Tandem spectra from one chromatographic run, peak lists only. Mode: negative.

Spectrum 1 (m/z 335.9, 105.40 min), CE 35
291.7 100
317.8 42
191.0 23
190.0 15
292.9 13
308.9 10
303.7 10
305.9 9
295.0 8
307.9 8
261.9 7
321.2 7
326.9 6
335.8 6
289.9 4
280.0 4
313.3 4
263.2 4

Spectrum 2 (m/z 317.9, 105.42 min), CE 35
171.9 100
299.8 68
273.9 56
291.0 26
290.0 15
272.5 11
287.9 11
300.6 10
271.3 9
260.0 8
233.0 5
178.2 5
212.1 4
277.0 4
266.8 4
289.0 4
248.0 4
246.2 4

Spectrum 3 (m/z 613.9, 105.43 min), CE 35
569.7 100
595.6 79
578.6 58
570.8 54
567.8 47
577.4 42
600.0 41
586.8 35
556.6 32
591.5 29
604.3 28
592.4 26
510.3 25
596.6 24
539.8 24
521.1 22
588.3 22
540.5 22

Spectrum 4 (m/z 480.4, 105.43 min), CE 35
436.7 100
435.8 71
461.8 66
462.9 43
453.8 36
466.3 33
452.9 33
422.4 26
409.2 26
470.9 23
438.8 19
392.1 18
433.7 16
407.0 15
449.8 14
458.5 13
467.4 13
382.2 13

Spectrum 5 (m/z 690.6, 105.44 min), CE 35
676.9 100
672.5 98
667.6 90
646.8 59
668.8 45
619.2 44
660.8 44
620.5 33
681.2 28
662.9 28
624.5 26
646.0 23
681.8 22
663.6 20
637.2 20
659.4 19
647.7 19
635.6 19

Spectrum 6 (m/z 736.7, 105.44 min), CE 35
718.6 100
714.6 70
709.3 55
665.6 47
701.1 45
661.1 41
662.4 39
692.6 35
648.1 33
680.1 29
722.8 27
691.6 25
674.7 24
669.9 24
666.6 22
695.3 22
694.2 20
710.0 19

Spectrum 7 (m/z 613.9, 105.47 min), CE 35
586.7 100
595.7 87
569.7 84
599.9 84
570.8 83
591.3 43
583.1 41
543.8 39
572.4 39
543.0 36
577.5 35
584.2 33
553.4 30
525.7 29
592.7 29
579.1 28
593.6 27
601.0 26

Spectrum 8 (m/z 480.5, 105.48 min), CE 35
435.8 100
461.9 57
436.8 40
452.8 31
462.7 26
451.8 25
453.8 24
450.1 22
471.7 20
422.5 19
434.8 18
418.8 17
470.7 17
439.7 17
458.3 16
334.7 16
434.1 16
391.0 14

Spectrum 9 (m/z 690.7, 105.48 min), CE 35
646.6 100
663.7 75
672.5 64
660.4 57
668.1 50
676.4 43
617.7 35
620.9 32
654.3 31
619.7 29
619.0 27
645.8 26
662.8 25
544.8 24
632.0 23
572.6 22
616.5 22
644.5 20

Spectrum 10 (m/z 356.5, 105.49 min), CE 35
337.9 100
312.9 82
311.9 60
339.0 44
329.0 36
327.9 22
310.1 20
210.0 16
329.9 16
314.8 16
313.9 15
325.9 15
267.9 10
256.3 8
303.2 8
285.9 8
271.9 8
330.8 8

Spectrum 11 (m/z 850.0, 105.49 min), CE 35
831.7 100
805.4 99
777.4 58
806.4 56
822.8 51
827.4 50
804.6 50
778.2 43
765.7 40
832.6 32
836.0 31
803.4 29
789.7 25
795.5 24
818.4 24
785.9 24
823.7 22
802.7 22

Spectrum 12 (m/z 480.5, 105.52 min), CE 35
436.8 100
462.0 85
471.2 66
452.6 53
450.7 43
453.9 43
436.0 42
425.9 38
462.9 33
457.7 28
394.0 28
458.6 26
435.3 24
418.8 21
409.3 20
429.4 19
480.1 19
468.2 17

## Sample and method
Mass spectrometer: LTQ-FT (Thermo Fisher Scientific)
Sample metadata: blank or medium control
Data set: LC-MS analysis of parsley
